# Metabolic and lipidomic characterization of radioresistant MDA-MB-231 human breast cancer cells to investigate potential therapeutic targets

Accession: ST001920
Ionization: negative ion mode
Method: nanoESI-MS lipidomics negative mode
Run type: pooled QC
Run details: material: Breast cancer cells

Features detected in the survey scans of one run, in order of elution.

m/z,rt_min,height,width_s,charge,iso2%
838.6,0.01,2.9e3,1,-,-
598.4,0.02,2.9e3,3,-,-
721.5,0.02,3.1e3,3,-,-
812.4,0.02,2.9e3,5,-,-
608.4,0.02,6.9e3,1,-,-
558.5,0.02,6.5e3,5,-,-
630.1,0.02,2.9e3,3,-,-
606.1,0.03,3.9e3,5,-,-
1067.8,0.03,3.4e3,2,-,-
560.5,0.03,4.3e3,1,-,-
1069.6,0.03,2.9e3,2,-,-
509.0,0.03,6.6e3,8,-,-
559.9,0.03,4.8e3,9,-,-
1040.5,0.03,4.1e3,5,-,-
633.0,0.03,3.7e3,2,-,-
807.0,0.03,6.0e3,3,-,-
784.3,0.03,4.3e3,2,-,-
761.8,0.03,4.7e3,3,-,-
512.2,0.03,3.2e3,8,-,-
809.6,0.04,4.0e3,6,-,-
510.5,0.04,3.9e3,5,-,-
575.6,0.04,3.4e3,2,-,-
593.6,0.04,7.3e3,1,-,-
1037.5,0.04,3.0e3,1,-,-
610.5,0.04,6.9e3,2,-,-
864.6,0.04,3.6e3,3,-,-
748.7,0.05,6.9e3,1,-,-
883.7,0.05,2.8e3,3,-,-
718.6,0.05,5.2e3,6,-,-
576.0,0.05,4.6e3,1,-,-
819.3,0.05,3.5e3,3,-,-
746.6,0.05,3.5e3,5,-,-
830.4,0.05,3.4e3,3,-,-
630.6,0.05,3.4e3,3,-,-
791.4,0.05,3.3e3,2,-,-
621.8,0.05,2.9e3,3,-,-
889.6,0.05,2.8e3,4,-,-
568.3,0.05,7.3e3,1,1,-
861.4,0.05,3.1e3,3,-,-
641.7,0.05,3.1e3,2,-,-
621.2,0.06,3.4e3,4,-,-
757.6,0.06,3.0e3,2,-,-
862.7,0.06,3.0e3,3,-,-
790.4,0.06,5.3e3,5,-,-
511.4,0.06,4.4e3,1,-,-
1065.1,0.06,3.6e3,3,-,-
722.5,0.06,3.3e3,6,-,-
639.7,0.06,2.9e3,4,-,-
558.7,0.06,7.0e3,2,-,-
577.4,0.06,2.9e3,1,-,-
539.6,0.06,3.6e3,1,-,-
578.3,0.06,5.4e3,2,-,-
836.6,0.06,4.6e3,6,1,-
534.2,0.06,4.6e3,2,-,-
566.8,0.06,4.4e3,2,-,-
806.3,0.06,4.3e3,7,-,-
750.7,0.06,4.1e3,2,-,-
863.6,0.07,5.5e3,4,-,-
509.4,0.07,5.2e3,3,-,-
557.7,0.07,3.6e3,4,-,-
632.4,0.07,3.3e3,3,-,-
550.6,0.07,3.0e3,3,-,-
837.5,0.07,3.0e3,6,1,-
600.5,0.07,2.8e3,1,-,-
538.0,0.07,6.1e3,6,-,-
721.6,0.07,3.4e3,3,-,-
1068.3,0.07,3.0e3,3,-,-
866.5,0.07,2.8e3,3,-,-
1014.6,0.07,3.1e3,3,-,-
538.2,0.08,5.5e3,1,-,-
630.0,0.08,2.8e3,2,-,-
537.8,0.08,5.1e3,1,-,-
581.1,0.08,3.8e3,3,-,-
581.7,0.08,3.3e3,4,-,-
590.7,0.08,3.1e3,2,-,-
590.0,0.08,5.3e3,7,-,-
783.8,0.08,5.0e3,7,-,-
886.7,0.08,5.0e3,1,-,-
784.8,0.08,4.4e3,4,-,-
630.9,0.08,3.8e3,7,-,-
606.3,0.08,3.3e3,1,-,-
887.6,0.08,6.4e3,4,1,-
508.7,0.08,4.8e3,2,-,-
776.6,0.08,3.4e3,6,-,-
774.4,0.09,3.5e3,10,-,-
599.3,0.09,3.2e3,2,-,-
837.5,0.09,3.1e3,9,-,-
791.3,0.09,3.0e3,4,-,-
617.2,0.09,4.2e3,5,-,-
626.3,0.09,3.1e3,6,-,-
568.4,0.09,5.6e3,1,-,-
556.9,0.09,5.0e3,13,-,-
567.2,0.09,5.0e3,3,-,-
634.8,0.09,2.9e3,7,-,-
609.0,0.09,7.2e3,6,-,-
632.8,0.09,4.1e3,4,-,-
1064.5,0.09,3.6e3,8,-,-
773.6,0.09,2.8e3,7,-,-
610.1,0.09,7.2e3,4,-,-
761.5,0.09,5.4e3,2,-,-
579.7,0.09,3.5e3,4,-,-
636.7,0.09,3.3e3,2,-,-
887.1,0.09,2.8e3,2,-,-
560.8,0.10,7.1e3,2,-,-
598.1,0.10,4.6e3,7,-,-
617.0,0.10,4.2e3,8,-,-
569.2,0.10,3.5e3,7,-,-
748.2,0.10,3.3e3,2,-,-
774.5,0.10,3.2e3,5,-,-
557.2,0.10,4.7e3,1,-,-
550.5,0.10,3.3e3,2,-,-
666.2,0.10,3.0e3,3,-,-
568.8,0.10,2.9e3,9,-,-
596.6,0.10,4.8e3,2,-,-
589.0,0.10,4.3e3,5,-,-
558.2,0.10,6.1e3,6,-,-
587.6,0.10,6.1e3,4,-,-
589.6,0.10,4.2e3,3,-,-
591.7,0.10,3.6e3,2,-,-
540.5,0.10,3.3e3,1,-,-
633.2,0.10,3.1e3,3,-,-
611.8,0.10,4.9e3,2,-,-
552.1,0.10,4.2e3,9,-,-
1041.6,0.10,3.4e3,7,1,-
606.0,0.10,3.0e3,1,-,-
578.2,0.11,7.4e3,6,-,-
604.9,0.11,2.8e3,4,-,-
750.5,0.11,3.9e3,8,1,-
1085.6,0.11,3.0e3,2,-,-
509.0,0.11,6.5e3,9,-,-
785.2,0.11,6.0e3,1,-,-
587.8,0.11,5.7e3,16,-,-
887.6,0.11,5.5e3,2,-,-
549.9,0.11,4.0e3,6,-,-
508.5,0.11,3.5e3,1,-,-
805.4,0.11,3.3e3,1,-,-
642.0,0.11,3.0e3,7,-,-
616.5,0.11,5.5e3,2,-,-
607.3,0.11,4.9e3,1,-,-
615.6,0.11,3.8e3,1,-,-
534.3,0.12,5.2e3,6,-,-
791.4,0.12,3.0e3,8,-,-
638.5,0.12,2.8e3,1,1,-
538.3,0.12,6.1e3,6,-,-
607.7,0.12,5.6e3,3,-,-
576.6,0.12,2.8e3,4,-,-
789.3,0.12,7.3e3,13,-,-
759.5,0.12,6.6e3,12,-,-
557.1,0.12,6.0e3,4,-,-
539.3,0.12,5.4e3,1,-,-
567.8,0.12,4.3e3,3,-,-
861.4,0.12,3.8e3,3,-,-
583.6,0.12,7.1e3,7,-,-
808.7,0.12,5.1e3,5,-,-
580.4,0.12,5.0e3,3,-,-
820.4,0.12,3.2e3,4,-,-
599.2,0.12,2.8e3,10,-,-
654.3,0.12,2.8e3,2,-,-
1088.4,0.12,2.8e3,8,-,-
578.2,0.13,6.9e3,2,-,-
576.0,0.13,4.6e3,8,-,-
1040.4,0.13,3.9e3,12,-,-
791.4,0.13,3.8e3,9,-,-
834.9,0.13,3.4e3,3,-,-
844.4,0.13,2.9e3,8,-,-
746.7,0.13,2.8e3,2,-,-
718.6,0.13,5.5e3,3,-,-
642.1,0.13,3.5e3,9,-,-
722.5,0.13,3.2e3,4,-,-
508.1,0.13,3.1e3,10,-,-
608.3,0.13,7.1e3,3,-,-
606.9,0.13,5.8e3,2,-,-
560.1,0.13,5.8e3,14,-,-
836.0,0.13,4.2e3,2,-,-
809.5,0.13,3.9e3,2,-,-
590.9,0.13,3.3e3,5,-,-
804.4,0.13,2.9e3,5,-,-
568.2,0.13,6.8e3,7,-,-
863.6,0.13,6.2e3,6,-,-
551.2,0.13,3.8e3,6,-,-
632.2,0.13,3.5e3,15,-,-
1038.2,0.13,3.3e3,3,-,-
549.3,0.13,3.0e3,2,-,-
539.1,0.13,7.0e3,7,-,-
595.5,0.13,5.5e3,5,-,-
1040.5,0.13,3.8e3,2,-,-
589.5,0.13,3.7e3,7,-,-
889.5,0.13,3.3e3,3,-,-
640.5,0.13,3.0e3,7,-,-
551.7,0.13,2.8e3,2,-,-
807.5,0.14,7.0e3,8,-,-
560.6,0.14,6.9e3,7,-,-
836.4,0.14,4.0e3,6,-,-
1067.4,0.14,3.7e3,9,-,-
1062.3,0.14,3.3e3,9,1,-
1069.0,0.14,3.1e3,6,-,-
1013.6,0.14,3.1e3,6,-,-
812.4,0.14,3.1e3,8,-,-
883.5,0.14,3.1e3,3,-,-
820.4,0.14,2.9e3,8,-,-
624.9,0.14,2.8e3,3,-,-
818.5,0.14,6.8e3,11,-,-
577.7,0.14,5.0e3,4,-,-
806.9,0.14,4.6e3,2,-,-
581.8,0.14,4.2e3,2,-,-
776.6,0.14,3.7e3,4,-,-
888.6,0.14,3.7e3,8,-,-
784.9,0.14,5.0e3,3,-,-
1064.8,0.14,3.8e3,5,1,-
1038.8,0.14,3.4e3,7,-,-
631.8,0.14,2.9e3,5,-,-
624.4,0.14,2.8e3,4,-,-
561.5,0.15,7.2e3,1,-,-
611.3,0.15,6.6e3,3,-,-
595.9,0.15,5.0e3,2,-,-
615.4,0.15,4.7e3,3,-,-
719.6,0.15,4.3e3,5,-,-
721.5,0.15,3.6e3,3,-,-
831.7,0.15,3.3e3,6,-,-
1088.5,0.15,2.8e3,5,-,-
612.0,0.15,6.4e3,6,-,-
575.9,0.15,4.9e3,3,-,-
809.3,0.15,4.6e3,3,-,-
861.8,0.15,3.8e3,2,1,-
747.2,0.15,3.3e3,1,-,-
845.3,0.15,2.8e3,2,-,-
592.1,0.15,5.6e3,6,-,-
762.3,0.15,3.9e3,8,-,-
640.1,0.15,3.5e3,6,-,-
641.2,0.15,3.5e3,6,-,-
624.2,0.15,2.9e3,11,-,-
595.2,0.15,6.9e3,11,-,-
583.7,0.15,5.7e3,1,-,-
718.8,0.15,4.6e3,1,-,-
533.8,0.15,3.2e3,3,-,-
508.4,0.15,3.1e3,4,-,-
764.4,0.15,3.0e3,3,-,-
808.0,0.15,7.2e3,4,-,-
609.9,0.15,6.7e3,7,-,-
588.9,0.15,3.9e3,4,-,-
773.6,0.15,3.4e3,5,-,-
557.5,0.15,3.4e3,3,-,-
806.2,0.16,4.0e3,13,-,-
757.7,0.16,4.0e3,3,-,-
819.7,0.16,3.4e3,1,-,-
818.4,0.16,5.9e3,10,1,-
790.4,0.16,5.8e3,7,-,-
810.6,0.16,4.2e3,6,1,-
616.9,0.16,3.8e3,6,-,-
1014.5,0.16,3.3e3,6,-,-
631.2,0.16,3.2e3,2,-,-
785.1,0.16,6.5e3,4,-,-
615.0,0.16,3.6e3,6,-,-
634.0,0.16,3.4e3,9,-,-
626.3,0.16,3.3e3,6,1,-
558.3,0.16,5.4e3,6,-,-
606.5,0.16,5.4e3,8,-,-
597.1,0.16,4.7e3,12,-,-
581.4,0.16,4.2e3,3,-,-
719.6,0.16,3.8e3,6,-,-
722.5,0.16,3.8e3,6,-,-
862.6,0.16,3.6e3,8,-,-
593.0,0.16,3.6e3,7,-,-
1061.5,0.16,3.3e3,9,-,-
889.6,0.16,3.2e3,4,-,-
761.2,0.16,7.1e3,4,-,-
835.8,0.16,4.8e3,2,-,-
806.6,0.16,4.5e3,9,-,-
614.2,0.16,4.1e3,1,-,-
600.1,0.16,3.6e3,7,-,-
816.5,0.16,3.5e3,10,-,-
634.2,0.16,3.4e3,3,-,-
566.9,0.17,6.0e3,4,-,-
775.6,0.17,4.0e3,7,-,-
1012.5,0.17,3.4e3,6,-,-
1058.5,0.17,2.8e3,4,-,-
509.2,0.17,6.1e3,2,-,-
748.6,0.17,5.8e3,7,-,-
595.3,0.17,5.7e3,1,-,-
633.2,0.17,2.8e3,1,-,-
807.6,0.17,7.3e3,3,1,-
568.1,0.17,6.1e3,4,-,-
886.7,0.17,6.1e3,1,-,-
758.1,0.17,5.6e3,11,-,-
510.7,0.17,5.1e3,2,1,-
595.7,0.17,3.8e3,3,-,-
746.6,0.17,3.6e3,3,-,-
600.3,0.17,3.5e3,4,-,-
630.3,0.17,3.3e3,9,-,-
778.6,0.17,3.1e3,2,1,-
512.1,0.17,2.9e3,13,-,-
559.6,0.17,5.2e3,5,-,-
834.6,0.17,4.9e3,1,-,-
626.2,0.17,2.9e3,6,-,-
836.1,0.17,2.8e3,2,-,-
590.1,0.18,5.9e3,9,-,-
1012.4,0.18,3.1e3,11,-,-
887.8,0.18,5.4e3,1,-,-
1039.8,0.18,4.7e3,2,-,-
630.9,0.18,3.9e3,6,-,-
1040.4,0.18,3.7e3,8,1,-
630.0,0.18,3.1e3,4,-,-
593.6,0.18,7.3e3,3,-,-
608.0,0.18,7.1e3,8,-,-
790.4,0.18,6.4e3,2,-,-
611.4,0.18,5.1e3,1,-,-
757.8,0.18,4.5e3,3,-,-
1065.4,0.18,3.3e3,7,-,-
864.6,0.18,3.2e3,6,-,-
1039.6,0.18,2.9e3,8,-,-
618.3,0.18,2.9e3,1,-,-
539.2,0.18,7.1e3,5,-,-
576.1,0.18,5.4e3,11,-,-
844.5,0.18,2.9e3,3,-,-
818.7,0.18,5.6e3,2,-,-
805.4,0.18,4.3e3,4,-,-
533.1,0.18,3.7e3,7,-,-
579.5,0.18,3.3e3,3,-,-
639.5,0.18,3.1e3,13,-,-
605.8,0.18,2.9e3,9,-,-
579.7,0.18,2.9e3,1,-,-
595.4,0.19,6.6e3,2,-,-
836.6,0.19,4.9e3,4,-,-
784.4,0.19,4.9e3,10,-,-
552.1,0.19,3.9e3,6,-,-
624.1,0.19,3.5e3,8,-,-
569.2,0.19,3.5e3,10,1,-
618.5,0.19,2.8e3,1,-,-
622.1,0.19,2.8e3,2,-,-
807.7,0.19,7.3e3,4,-,-
549.2,0.19,3.2e3,6,-,-
632.0,0.19,3.0e3,1,-,-
552.8,0.19,3.0e3,7,-,-
509.0,0.19,6.0e3,7,-,-
592.3,0.19,5.7e3,2,-,-
835.1,0.19,3.4e3,3,-,-
765.4,0.19,3.0e3,5,-,-
550.0,0.19,5.4e3,8,-,-
580.9,0.19,3.9e3,12,-,-
612.7,0.19,3.9e3,2,-,-
1066.9,0.19,3.8e3,1,-,-
721.6,0.19,3.6e3,4,-,-
567.6,0.19,3.0e3,2,-,-
862.8,0.19,2.8e3,2,-,-
592.1,0.19,7.1e3,5,-,-
807.3,0.19,6.8e3,10,-,-
757.5,0.19,3.4e3,2,-,-
776.6,0.19,3.3e3,4,-,-
844.9,0.19,2.8e3,1,-,-
887.4,0.20,5.7e3,1,-,-
576.4,0.20,4.3e3,1,-,-
618.2,0.20,4.2e3,6,-,-
540.2,0.20,4.1e3,7,-,-
744.5,0.20,4.0e3,1,-,-
750.6,0.20,3.7e3,6,-,-
766.6,0.20,3.6e3,6,1,-
628.1,0.20,2.9e3,8,-,-
605.0,0.20,2.8e3,4,-,-
614.1,0.20,5.2e3,5,-,-
1065.9,0.20,4.5e3,9,-,-
540.0,0.20,4.2e3,13,-,-
864.6,0.20,3.7e3,5,-,-
783.4,0.20,3.6e3,6,-,-
775.6,0.20,3.4e3,11,-,-
635.2,0.20,2.8e3,3,-,-
578.3,0.20,5.7e3,2,-,-
559.8,0.20,5.0e3,5,-,-
567.1,0.20,4.9e3,7,-,-
511.3,0.20,4.8e3,3,-,-
552.1,0.20,4.6e3,12,-,-
579.1,0.20,4.3e3,10,-,-
1068.3,0.20,3.8e3,6,-,-
845.4,0.20,3.2e3,6,1,-
581.3,0.20,2.8e3,1,-,-
1037.3,0.20,2.8e3,1,-,-
609.0,0.20,6.7e3,3,-,-
835.6,0.20,4.7e3,1,-,-
861.6,0.20,4.7e3,10,-,-
820.5,0.20,3.8e3,6,1,-
762.3,0.20,3.7e3,10,-,-
831.5,0.20,3.5e3,10,-,-
599.9,0.20,3.3e3,3,-,-
1038.2,0.20,3.1e3,4,-,-
790.3,0.20,5.4e3,3,-,-
588.9,0.20,4.0e3,4,-,-
510.3,0.20,3.2e3,6,-,-
1069.9,0.20,3.1e3,2,1,-
642.2,0.20,3.0e3,10,-,-
613.2,0.21,7.1e3,3,-,-
568.2,0.21,6.6e3,1,-,-
534.3,0.21,5.2e3,3,-,-
550.2,0.21,4.4e3,9,-,-
596.7,0.21,3.7e3,1,-,-
1014.7,0.21,2.9e3,4,-,-
834.5,0.21,3.8e3,2,-,-
775.8,0.21,3.8e3,1,-,-
719.8,0.21,3.6e3,1,-,-
889.6,0.21,3.5e3,4,-,-
553.2,0.21,3.0e3,4,-,-
595.1,0.21,7.3e3,4,-,-
